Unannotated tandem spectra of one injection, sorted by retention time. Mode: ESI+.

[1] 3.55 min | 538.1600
#m/z	relative abundance
281.030	0.079
282.011	0.045
283.021	0.116
505.148	0.376
520.168	0.053
521.164	1.000

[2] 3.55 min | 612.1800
#m/z	relative abundance
149.044	0.229
151.041	0.034
167.055	0.051
221.084	0.304
222.084	0.063
223.080	0.104
239.094	0.129
240.095	0.052
241.092	0.060
281.049	0.101
282.050	0.049
283.047	0.082
285.008	0.215
286.009	0.091
287.006	0.181
299.061	0.167
300.061	0.069
301.058	0.121
346.973	0.046
355.068	0.585
356.069	0.355
357.066	1.000
400.983	0.047
401.985	0.040
402.981	0.133
416.033	0.034
417.033	0.103
420.991	0.094

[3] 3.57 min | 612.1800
#m/z	relative abundance
221.011	0.040
267.939	0.023
281.245	0.032
282.066	0.022
283.091	0.054
355.070	0.570
356.076	0.366
357.092	1.000
357.954	0.030
371.133	0.026
372.198	0.033
373.228	0.071
579.283	0.109
594.153	0.026
595.237	0.047

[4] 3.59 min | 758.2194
#m/z	relative abundance
147.065	0.061
149.044	0.863
167.055	0.190
167.816	0.029
221.084	0.429
225.042	0.379
239.094	0.239
252.139	0.023
272.254	0.026
281.050	0.649
283.034	0.030
285.009	0.232
286.097	0.026
295.291	0.023
299.061	1.000
324.984	0.072
326.966	0.094
341.016	0.396
344.975	0.272
355.068	0.200
359.027	0.669
381.131	0.025
400.982	0.049
415.036	0.213
418.992	0.034
443.505	0.023
475.002	0.031
511.686	0.024

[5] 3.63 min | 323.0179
#m/z	relative abundance
120.074	0.041
128.948	0.050
140.182	0.071
151.094	0.055
165.169	0.040
172.137	0.055
193.178	0.043
195.000	0.102
209.052	0.151
211.073	0.051
217.257	0.090
219.216	0.058
220.219	0.072
222.139	0.038
235.172	0.080
236.151	0.044
237.195	0.036
239.155	0.089
263.230	0.221
265.235	0.176
274.255	0.057
277.280	0.082
279.249	0.189
280.258	0.281
291.298	0.075
300.255	0.042
305.149	1.000
306.169	0.061

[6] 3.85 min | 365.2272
#m/z	relative abundance
100.088	0.035
116.078	0.034
151.110	0.050
156.134	0.040
165.149	0.034
183.210	0.123
201.172	0.044
219.220	0.049
227.220	0.123
247.286	0.060
249.183	0.066
251.188	0.039
283.145	0.036
289.204	0.094
293.293	0.051
301.772	0.046
303.162	0.054
305.264	0.231
306.364	0.036
307.207	0.126
319.320	0.044
322.082	0.046
329.176	0.092
333.256	0.070
335.137	0.057
346.331	0.078
347.246	1.000
348.183	0.170

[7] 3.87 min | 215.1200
#m/z	relative abundance
74.019	0.893
95.092	0.125
97.015	1.000
99.086	0.158
101.102	0.064
109.090	0.048
116.052	0.145
121.043	0.158
123.050	0.579
136.984	0.056
138.099	0.373
140.093	0.077
155.083	0.196
156.051	0.634
157.072	0.152
157.976	0.047
159.045	0.109
168.137	0.057
169.062	0.089
179.027	0.070
181.096	0.143
182.171	0.155
183.114	0.060
185.157	0.118
187.174	0.067
196.177	0.076
197.103	0.677
198.179	0.165

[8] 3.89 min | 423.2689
#m/z	relative abundance
205.052	0.072
223.113	0.155
239.120	0.129
251.127	0.127
253.164	0.083
261.133	0.058
271.236	0.067
283.212	0.084
285.132	0.095
293.197	0.127
294.116	0.061
305.222	0.102
307.359	0.078
323.324	0.253
329.222	0.097
335.265	0.084
347.385	0.056
363.325	0.193
365.107	0.325
377.290	0.156
378.430	0.083
379.352	0.123
387.343	0.156
391.152	0.136
395.342	0.096
405.228	0.903
406.163	0.080
414.820	1.000

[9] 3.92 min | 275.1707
#m/z	relative abundance
59.040	1.000
215.100	0.029
217.143	0.029
229.139	0.025
239.157	0.024
240.147	0.091
243.190	0.021
257.183	0.210
258.138	0.633

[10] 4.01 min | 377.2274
#m/z	relative abundance
148.002	0.801
149.059	0.765
165.088	1.000
189.785	0.668
210.120	0.792
213.110	0.988
318.146	0.708

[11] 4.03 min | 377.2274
#m/z	relative abundance
134.044	0.048
155.162	0.057
197.102	0.051
237.128	0.059
239.180	0.083
242.255	0.050
245.160	0.046
247.059	0.093
249.091	0.099
251.181	0.100
271.187	0.148
279.326	0.067
287.122	0.084
302.172	0.049
314.221	0.081
317.190	0.141
319.141	0.079
323.930	0.049
329.225	0.064
331.262	0.078
332.859	0.171
341.070	0.144
342.277	0.245
345.271	0.124
347.262	0.107
359.200	1.000
360.196	0.335
368.290	0.159

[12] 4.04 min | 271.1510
#m/z	relative abundance
139.073	0.020
156.138	0.034
163.072	1.000
165.088	0.056
195.098	0.977
197.079	0.039
241.140	0.044
271.150	0.157

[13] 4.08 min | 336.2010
#m/z	relative abundance
97.103	0.098
99.077	0.046
101.020	0.110
113.116	0.068
115.072	0.312
121.091	0.060
123.000	0.557
141.063	0.141
155.123	0.040
169.123	0.217
173.135	0.091
177.083	0.071
181.078	0.037
200.987	0.193
215.088	0.081
227.146	0.042
234.206	0.036
243.113	0.082
251.159	0.132
261.113	0.244
273.175	0.046
276.173	0.039
278.229	0.068
291.215	0.406
300.335	0.075
301.182	0.582
318.175	0.749
319.151	1.000

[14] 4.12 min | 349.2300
#m/z	relative abundance
137.106	0.059
149.059	0.069
179.192	0.047
185.125	0.067
186.015	0.047
189.187	0.045
195.233	0.053
221.183	0.044
223.175	0.053
231.277	0.052
233.043	0.136
247.073	0.095
252.170	0.054
261.186	0.059
265.233	0.054
273.134	0.043
275.156	0.049
285.100	0.086
286.283	0.161
289.291	0.229
291.223	0.094
301.220	0.045
313.340	0.094
314.228	0.118
317.214	0.043
331.202	1.000
332.208	0.211
340.654	0.172

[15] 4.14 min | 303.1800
#m/z	relative abundance
111.098	0.038
137.135	0.043
140.153	0.075
141.087	0.045
149.170	0.075
155.119	0.078
171.167	0.052
177.094	0.045
179.057	0.045
189.177	0.036
197.241	0.118
203.215	0.050
211.882	0.067
213.156	0.053
225.094	0.041
229.216	0.144
231.120	0.044
239.166	0.054
240.161	0.138
243.145	0.045
247.301	0.044
260.198	0.040
267.291	0.085
268.183	0.069
271.095	0.821
273.005	0.056
285.168	1.000
286.238	0.260

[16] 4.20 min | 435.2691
#m/z	relative abundance
98.984	1.000
182.909	0.041
190.099	0.046
198.816	0.042
210.949	0.253
212.946	0.099
304.721	0.038
340.238	0.037
357.409	0.040
361.383	0.040
431.138	0.041

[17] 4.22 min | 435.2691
#m/z	relative abundance
123.032	0.101
195.122	0.120
209.067	0.096
211.040	0.101
212.998	0.114
245.185	0.086
251.280	0.088
269.313	0.094
287.169	0.129
293.266	0.126
303.315	0.182
305.368	0.102
321.040	0.518
322.986	0.952
324.925	0.644
329.306	0.116
330.266	0.087
354.304	0.094
360.683	0.104
375.261	0.169
377.276	0.507
389.389	0.105
391.303	0.094
399.345	0.252
400.228	0.116
417.405	1.000
418.320	0.314
426.775	0.136

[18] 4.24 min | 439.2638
#m/z	relative abundance
123.135	0.109
171.211	0.101
195.089	0.093
209.208	0.107
237.286	0.073
251.189	0.148
253.148	0.086
265.206	0.087
267.226	0.220
279.344	0.102
291.317	0.096
295.158	0.125
307.212	0.158
309.255	0.118
321.198	0.072
325.147	0.141
351.300	0.170
363.220	0.233
365.256	0.199
375.234	0.096
377.257	0.120
379.230	0.361
381.257	0.320
383.326	0.081
393.124	0.079
407.307	0.173
421.252	1.000
422.143	0.138

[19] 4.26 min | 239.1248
#m/z	relative abundance
111.050	0.027
113.109	0.027
121.144	0.022
123.063	0.064
133.062	0.064
139.077	0.067
151.122	0.033
163.046	1.000
165.136	0.022
169.127	0.025
177.126	0.049
179.087	0.068
181.051	0.062
193.123	0.088
203.180	0.073
207.083	0.059
209.101	0.220
211.228	0.045
221.066	0.540
222.079	0.053

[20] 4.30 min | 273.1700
#m/z	relative abundance
123.040	0.045
137.037	0.031
139.137	0.038
140.020	0.024
141.169	0.025
153.112	0.024
171.164	0.040
183.178	0.042
185.201	0.027
189.221	0.049
195.145	0.175
196.250	0.123
197.153	0.142
199.204	0.051
201.170	0.145
203.246	0.081
213.225	0.135
214.994	0.087
219.113	0.028
227.151	0.171
228.248	0.037
229.234	0.034
237.204	0.057
241.196	0.158
245.305	0.089
255.199	1.000
256.184	0.906
257.131	0.022

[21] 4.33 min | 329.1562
#m/z	relative abundance
94.982	0.029
123.003	0.123
136.995	0.326
138.008	0.050
139.036	0.040
164.980	0.031
181.056	0.205
182.993	0.320
195.060	0.223
197.075	0.439
211.083	0.038
237.050	0.051
239.047	0.075
251.019	0.038
253.048	0.057
255.053	1.000
255.773	0.053
269.111	0.099
311.177	0.079

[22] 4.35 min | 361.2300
#m/z	relative abundance
123.093	0.166
141.087	0.086
151.152	0.088
155.090	0.180
183.149	0.097
195.071	0.145
197.105	0.231
211.192	0.169
213.006	0.174
229.165	0.142
251.215	0.135
255.126	0.336
269.220	0.340
271.255	0.185
273.197	0.117
277.213	0.079
285.290	0.096
287.206	0.665
298.249	0.177
301.118	0.138
303.273	0.123
313.244	0.085
316.242	0.288
325.221	0.099
326.297	0.124
329.094	0.319
343.229	1.000
344.221	0.516

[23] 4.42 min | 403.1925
#m/z	relative abundance
123.041	0.667
137.057	0.516
138.065	0.101
139.073	0.120
151.073	0.089
165.052	0.048
179.067	0.077
179.104	0.072
181.083	0.350
183.062	0.335
195.099	0.399
197.078	0.837
197.114	0.219
211.093	0.326
211.130	0.121
237.109	0.073
239.125	0.042
253.140	0.068
255.119	0.914
255.156	0.083
269.135	0.051
271.113	0.292
271.151	0.115
311.182	0.054
313.162	0.065
329.157	0.552
371.173	0.058
403.198	1.000

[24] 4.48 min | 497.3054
#m/z	relative abundance
165.116	0.021
195.154	0.102
227.149	0.059
237.160	0.021
239.088	0.136
241.216	0.022
253.176	0.021
271.110	0.386
315.186	0.164
367.303	0.022
409.348	0.026
421.275	0.062
433.200	0.074
437.225	0.075
439.256	0.069
461.310	0.027
465.271	1.000
466.192	0.023
479.312	0.121

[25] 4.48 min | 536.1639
#m/z	relative abundance
147.065	0.045
149.044	0.541
167.055	0.119
221.084	0.122
223.063	0.101
225.042	0.041
239.094	0.062
281.050	0.696
299.061	1.000
326.965	0.063
341.017	0.097
344.975	0.203
355.069	0.020
359.027	0.161
415.035	0.484
503.107	0.030

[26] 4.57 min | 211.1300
#m/z	relative abundance
147.094	0.479
149.024	0.039
151.071	0.102
153.107	0.033
165.127	0.046
169.104	0.070
175.068	0.121
193.129	1.000

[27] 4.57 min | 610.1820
#m/z	relative abundance
149.044	0.168
167.055	0.037
221.084	0.261
225.042	0.023
239.094	0.143
266.998	0.044
281.050	0.144
285.009	0.280
299.061	0.204
344.975	0.045
355.069	1.000
400.983	0.107
415.035	0.100
418.994	0.063
489.054	0.026

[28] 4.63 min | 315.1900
#m/z	relative abundance
163.072	1.000
177.088	0.144
187.075	0.021
207.098	0.137
209.114	0.100
239.124	0.425

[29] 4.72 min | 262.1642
#m/z	relative abundance
97.064	0.306
106.880	0.343
107.049	0.677
107.085	0.987
139.074	0.296
149.059	1.000
150.062	0.605
151.111	0.910
162.039	0.293
175.111	0.286
203.103	0.241
204.152	0.246
215.177	0.220
216.116	0.271
216.147	0.318
220.967	0.237
227.146	0.254
234.156	0.852
244.131	0.656
244.168	0.528
247.138	0.253

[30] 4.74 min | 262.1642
#m/z	relative abundance
97.118	0.050
99.050	0.117
109.121	0.039
115.145	0.056
123.140	0.039
125.124	0.079
127.052	0.295
134.998	0.043
149.112	0.035
151.126	0.057
162.066	0.079
163.137	0.049
174.183	0.043
185.090	0.207
188.235	0.104
191.169	0.037
202.245	0.116
204.172	0.064
209.193	0.051
216.154	0.039
217.241	0.232
220.145	0.074
227.073	1.000
230.238	0.040
234.297	0.102
244.217	0.466
245.231	0.685
246.050	0.035

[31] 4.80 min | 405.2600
#m/z	relative abundance
93.069	0.171
97.936	0.159
106.880	0.280
109.064	0.211
113.059	0.235
123.040	0.301
123.080	0.299
136.997	0.154
137.056	0.193
139.071	0.197
140.142	0.249
204.895	0.170
211.127	0.170
263.914	0.173
285.205	1.000
286.204	0.274
360.440	0.162
387.180	0.196

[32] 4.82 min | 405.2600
#m/z	relative abundance
113.083	0.056
181.153	0.062
211.129	0.065
212.982	0.081
219.104	0.054
241.152	0.054
251.129	0.064
255.234	0.141
271.224	0.087
272.239	0.056
273.147	0.075
274.179	0.065
275.213	0.056
285.216	0.154
304.213	0.101
305.170	0.055
329.225	0.072
331.327	0.084
333.200	0.056
342.310	0.147
345.236	0.216
347.232	0.322
359.279	0.073
369.274	0.113
370.301	0.113
373.184	0.126
387.227	1.000
388.230	0.481

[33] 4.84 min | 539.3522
#m/z	relative abundance
123.020	0.142
137.072	0.041
139.135	0.031
157.070	0.053
159.120	0.031
177.090	0.029
181.063	0.152
215.032	0.455
281.142	0.048
281.972	0.060
283.067	0.069
284.056	0.066
313.182	0.028
399.311	0.130
409.260	0.088
411.308	0.052
421.277	0.027
427.270	0.093
429.246	0.045
444.175	0.030
445.270	0.377
463.265	0.685
465.337	0.032
479.170	0.059
481.303	0.277
506.116	0.346
521.398	0.270
522.153	1.000

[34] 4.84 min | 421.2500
#m/z	relative abundance
95.085	0.029
106.884	0.023
107.087	0.025
115.097	0.021
140.143	0.028
151.877	0.025
152.135	0.024
155.010	0.045
163.074	0.021
229.011	0.022
273.084	0.112
333.205	0.028
347.121	1.000
363.151	0.025
376.258	0.632
380.862	0.025
390.097	0.022
403.197	0.033

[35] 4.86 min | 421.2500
#m/z	relative abundance
155.046	0.083
207.167	0.042
215.185	0.074
265.990	0.057
267.212	0.093
273.029	0.052
293.339	0.042
307.152	0.054
321.192	0.052
326.091	0.046
331.209	0.095
333.314	0.137
345.267	0.058
347.175	0.569
348.127	0.066
349.245	0.065
358.239	0.086
361.262	0.172
363.269	0.151
364.723	0.057
375.734	0.046
376.389	0.904
379.254	0.063
385.375	0.107
389.249	0.084
403.184	1.000
404.268	0.283
413.022	0.143

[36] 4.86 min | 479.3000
#m/z	relative abundance
97.064	0.489
103.039	0.808
106.873	0.325
128.838	0.321
137.131	0.349
167.930	0.300
233.149	0.332
235.202	0.310
255.849	0.269
275.054	0.310
283.045	0.349
284.986	0.288
416.144	1.000
421.156	0.364

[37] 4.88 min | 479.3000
#m/z	relative abundance
123.013	0.083
155.073	0.073
207.178	0.062
251.201	0.096
253.085	0.090
293.186	0.102
346.999	0.139
349.210	0.170
379.214	0.081
385.199	0.209
389.205	0.074
391.300	0.190
403.354	0.367
405.274	0.178
416.227	0.132
417.312	0.096
419.277	0.377
420.195	0.066
421.333	0.595
433.375	0.067
434.294	0.080
443.309	0.166
444.194	0.077
447.251	0.211
460.488	0.149
461.321	1.000
462.290	0.309
470.887	0.135

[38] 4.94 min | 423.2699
#m/z	relative abundance
179.180	0.039
209.199	0.037
213.087	0.126
215.100	0.096
237.174	0.036
253.091	0.062
279.218	0.044
291.184	0.035
293.216	0.079
295.295	0.048
309.164	0.061
321.239	0.076
329.302	0.147
335.227	0.079
347.146	1.000
348.009	0.043
349.241	0.088
363.211	0.168
364.199	0.042
365.253	0.500
377.346	0.055
378.394	0.040
387.373	0.061
391.314	0.037
404.432	0.050
405.323	0.641
406.323	0.056
415.264	0.054

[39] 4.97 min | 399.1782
#m/z	relative abundance
111.044	0.072
123.041	0.233
129.054	0.056
137.057	0.151
163.072	0.153
179.104	0.053
181.083	0.182
183.062	0.121
193.083	1.000
195.099	0.387
197.078	0.098
207.098	0.298
208.107	0.048
209.078	0.061
209.114	0.055
211.093	0.073
237.109	0.070
239.124	0.295
251.125	0.310
253.140	0.057
255.119	0.560
267.119	0.365
285.166	0.088
307.151	0.087
311.146	0.100
311.183	0.064
325.162	0.220
367.173	0.070

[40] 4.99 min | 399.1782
#m/z	relative abundance
123.004	0.077
128.987	0.125
181.120	0.096
183.013	0.063
193.048	0.384
195.008	0.362
207.031	0.100
208.116	0.062
209.007	0.081
237.196	0.070
239.153	0.108
251.201	0.166
253.162	0.083
255.117	1.000
267.143	0.323
269.173	0.077
273.302	0.102
285.146	0.156
299.222	0.092
307.234	0.140
311.115	0.259
325.224	0.355
329.210	0.116
339.189	0.163
363.255	0.117
367.249	0.187
381.217	0.416
382.221	0.116

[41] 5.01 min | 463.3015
#m/z	relative abundance
123.075	0.057
139.062	0.035
183.178	0.051
197.198	0.056
252.892	0.047
291.176	0.037
307.130	0.040
329.202	0.040
345.120	0.036
351.200	0.039
369.250	0.159
375.268	0.059
376.376	0.070
378.153	0.035
387.414	0.078
389.282	0.080
403.203	0.178
405.208	0.293
417.466	0.040
419.259	0.088
427.195	0.061
428.337	0.072
429.440	0.033
431.299	0.142
433.238	0.055
436.436	0.038
445.284	0.439
446.275	1.000

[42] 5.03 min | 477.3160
#m/z	relative abundance
123.079	0.142
197.242	0.131
211.164	0.151
213.214	0.197
253.139	0.175
255.138	0.286
269.238	0.215
271.260	0.305
285.271	0.142
291.270	0.132
329.252	0.213
343.313	0.120
345.260	0.203
347.297	0.108
365.298	0.115
367.314	0.137
383.391	0.170
385.273	0.157
389.309	0.286
401.374	0.321
403.285	0.506
417.280	0.230
419.381	0.356
442.330	0.140
443.452	0.157
445.296	0.264
459.336	1.000
460.339	0.887

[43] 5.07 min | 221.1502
#m/z	relative abundance
109.098	0.026
111.151	0.025
119.153	0.046
123.138	0.041
125.113	0.039
137.173	0.036
145.087	0.032
149.122	0.076
151.128	0.140
151.896	0.028
159.180	0.029
161.135	0.366
163.156	0.122
175.178	0.112
177.178	0.027
179.134	0.219
185.180	0.031
193.186	0.039
203.157	1.000

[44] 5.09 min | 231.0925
#m/z	relative abundance
99.125	0.046
111.113	0.068
121.132	0.118
149.108	0.058
154.900	0.054
156.155	0.096
157.063	0.054
158.164	0.048
159.149	0.105
161.112	0.039
169.131	0.033
170.114	0.091
171.099	0.171
172.100	0.050
173.213	0.235
175.078	0.136
181.146	0.040
185.120	0.397
187.154	0.122
188.107	0.039
189.058	0.400
189.906	0.037
195.143	0.071
196.219	0.042
199.067	0.038
203.167	0.353
213.126	1.000
214.141	0.413

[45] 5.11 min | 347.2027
#m/z	relative abundance
123.126	0.056
124.142	0.032
153.096	0.032
189.189	0.032
193.185	0.042
209.131	0.031
211.048	0.041
219.139	0.107
231.244	0.033
265.076	0.044
269.183	0.059
271.171	0.083
283.041	0.069
287.014	0.177
289.145	0.208
291.139	0.045
301.215	0.131
302.097	0.035
303.202	0.038
304.307	0.034
305.203	0.039
311.233	0.168
312.118	0.056
315.116	0.207
320.259	0.038
329.174	1.000
330.209	0.521
347.198	0.107

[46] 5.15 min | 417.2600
#m/z	relative abundance
123.114	0.162
139.078	0.072
195.155	0.155
197.232	0.140
209.164	0.132
211.179	0.236
213.101	0.157
255.147	0.220
269.278	0.163
271.214	0.108
285.194	0.069
297.358	0.145
311.299	0.079
327.305	0.107
329.131	0.798
343.265	0.223
357.201	0.152
358.264	0.091
359.281	0.240
371.389	0.115
372.283	0.100
381.232	0.071
382.261	0.114
385.321	0.086
399.247	1.000
400.330	0.508
401.286	0.074
409.273	0.068

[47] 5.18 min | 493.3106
#m/z	relative abundance
208.949	0.076
211.109	0.100
227.052	0.082
250.217	0.770
266.131	0.847
266.969	0.147
283.099	0.079
285.218	0.124
335.302	0.084
343.183	0.106
345.316	0.098
365.373	0.132
377.178	0.109
379.242	0.156
399.353	0.161
405.317	0.188
417.324	0.230
418.340	0.084
419.224	0.224
433.212	0.312
435.198	0.711
449.257	0.105
457.292	0.121
458.272	0.099
461.275	0.110
475.318	1.000
476.356	0.196
493.305	0.230

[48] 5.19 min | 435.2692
#m/z	relative abundance
98.984	1.000
102.128	0.047
105.022	0.044
123.079	0.062
124.149	0.044
143.118	0.679
153.193	0.038
155.117	0.103
183.098	0.051
192.117	0.040
208.953	0.055
209.150	0.053
209.200	0.053
210.950	0.182
221.150	0.327
231.093	0.053
233.150	0.263
235.808	0.042
245.938	0.043
267.200	0.042
275.814	0.035
281.183	0.126
293.183	0.310
314.874	0.044
397.213	0.039
417.346	0.111
418.325	0.055

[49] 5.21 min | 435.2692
#m/z	relative abundance
183.187	0.067
211.020	0.085
221.222	0.081
228.908	0.064
251.223	0.064
253.225	0.128
265.202	0.172
281.312	0.336
293.246	0.204
294.925	0.063
321.061	0.122
323.058	0.488
324.955	0.178
347.302	0.124
359.371	0.060
363.306	0.073
365.304	0.205
371.378	0.061
372.307	0.101
375.267	0.154
377.351	0.378
390.482	0.056
391.340	0.063
399.316	0.133
400.297	0.154
403.316	0.270
417.320	1.000
418.348	0.306

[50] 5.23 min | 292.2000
#m/z	relative abundance
113.102	0.055
115.143	0.050
124.106	0.040
131.048	0.093
167.882	0.041
169.062	0.047
188.125	0.047
194.149	0.046
209.155	0.437
215.023	0.054
218.156	0.078
219.133	0.056
221.118	0.384
222.140	0.181
222.801	0.045
232.134	0.059
234.154	0.046
236.141	0.102
238.091	0.053
246.216	0.058
247.127	0.057
250.121	0.080
256.155	0.056
257.146	0.105
260.246	0.054
264.165	0.053
274.140	1.000
275.206	0.724

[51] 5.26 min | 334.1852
#m/z	relative abundance
97.042	0.167
99.016	0.150
101.001	0.232
109.101	0.082
113.053	0.171
114.987	0.143
127.052	0.090
131.123	0.062
148.917	0.073
157.069	0.098
167.079	0.093
169.124	0.190
171.096	0.214
187.135	0.069
204.121	0.116
241.180	0.057
243.176	0.057
251.183	0.062
257.175	0.096
267.201	0.065
271.095	0.168
274.285	0.092
289.220	0.146
298.155	0.062
299.177	0.203
302.256	0.063
316.187	0.683
317.171	1.000

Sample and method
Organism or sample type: Homo sapiens
MS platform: LTQ Orbitrap Velos
Method: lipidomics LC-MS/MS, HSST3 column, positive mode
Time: 0 h
Treatment: icMERS-CoV infection
Material: primary lung fibroblasts
Title: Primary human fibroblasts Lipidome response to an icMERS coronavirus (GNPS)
